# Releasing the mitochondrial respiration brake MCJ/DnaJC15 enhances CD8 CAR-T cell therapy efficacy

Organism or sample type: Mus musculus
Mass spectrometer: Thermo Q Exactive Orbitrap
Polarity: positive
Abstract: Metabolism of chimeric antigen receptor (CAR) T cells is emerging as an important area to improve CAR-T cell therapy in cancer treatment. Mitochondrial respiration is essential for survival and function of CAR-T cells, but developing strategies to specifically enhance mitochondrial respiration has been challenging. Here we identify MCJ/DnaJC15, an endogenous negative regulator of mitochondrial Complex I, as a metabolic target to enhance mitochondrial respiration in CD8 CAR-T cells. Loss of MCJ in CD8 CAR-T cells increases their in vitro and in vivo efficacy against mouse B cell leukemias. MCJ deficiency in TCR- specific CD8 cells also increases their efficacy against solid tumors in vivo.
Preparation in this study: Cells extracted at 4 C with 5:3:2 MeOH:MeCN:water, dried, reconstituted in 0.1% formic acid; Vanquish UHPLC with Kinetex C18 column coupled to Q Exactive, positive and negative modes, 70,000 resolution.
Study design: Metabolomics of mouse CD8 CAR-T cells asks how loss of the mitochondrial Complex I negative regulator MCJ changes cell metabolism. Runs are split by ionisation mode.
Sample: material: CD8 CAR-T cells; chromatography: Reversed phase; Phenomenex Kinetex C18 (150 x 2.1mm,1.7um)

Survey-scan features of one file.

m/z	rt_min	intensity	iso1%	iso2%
213.983	3.93	7.6e4	-	-
364.953	3.93	5.1e4	-	-
286.997	3.93	2.7e5	-	-
363.284	3.93	1.7e5	-	-
296.003	3.93	1.1e5	-	-
308.013	3.93	9.7e4	-	-
98.514	3.93	7.8e4	-	-
335.933	3.93	6.1e4	-	-
174.957	3.94	1.3e5	-	-
189.980	3.94	5.9e4	-	-
577.967	3.94	3.9e5	-	-
113.517	3.94	2.3e5	-	-
331.598	3.94	1.5e5	-	-
225.911	3.94	1.4e5	-	-
339.270	3.94	8.5e4	-	-
334.470	3.94	7.1e4	-	-
110.523	3.94	5.4e4	-	-
325.594	3.94	4.9e4	-	-
156.991	3.95	7.1e5	-	-
307.511	3.95	5.2e5	-	-
349.609	3.95	3.3e5	-	-
337.602	3.95	3.2e5	-	-
376.960	3.95	9.1e4	-	-
344.982	3.95	8.3e4	-	-
133.033	3.95	5.8e4	-	-
275.489	3.95	5.4e4	-	-
130.008	3.95	8.3e5	-	-
357.281	3.95	2.6e5	-	-
351.277	3.95	2.4e5	-	-
345.273	3.95	1.7e5	-	-
337.936	3.95	6.5e4	-	-
357.615	3.96	6.5e4	-	-
706.083	3.96	5.1e4	-	-
343.605	3.96	3.7e5	-	-
93.004	3.96	1.9e5	-	-
370.956	3.96	8.5e4	-	-
797.416	3.96	6.3e4	-	-
747.721	3.96	5.1e4	-	-
847.653	3.97	6.7e4	-	-
329.930	3.97	1.0e5	-	-
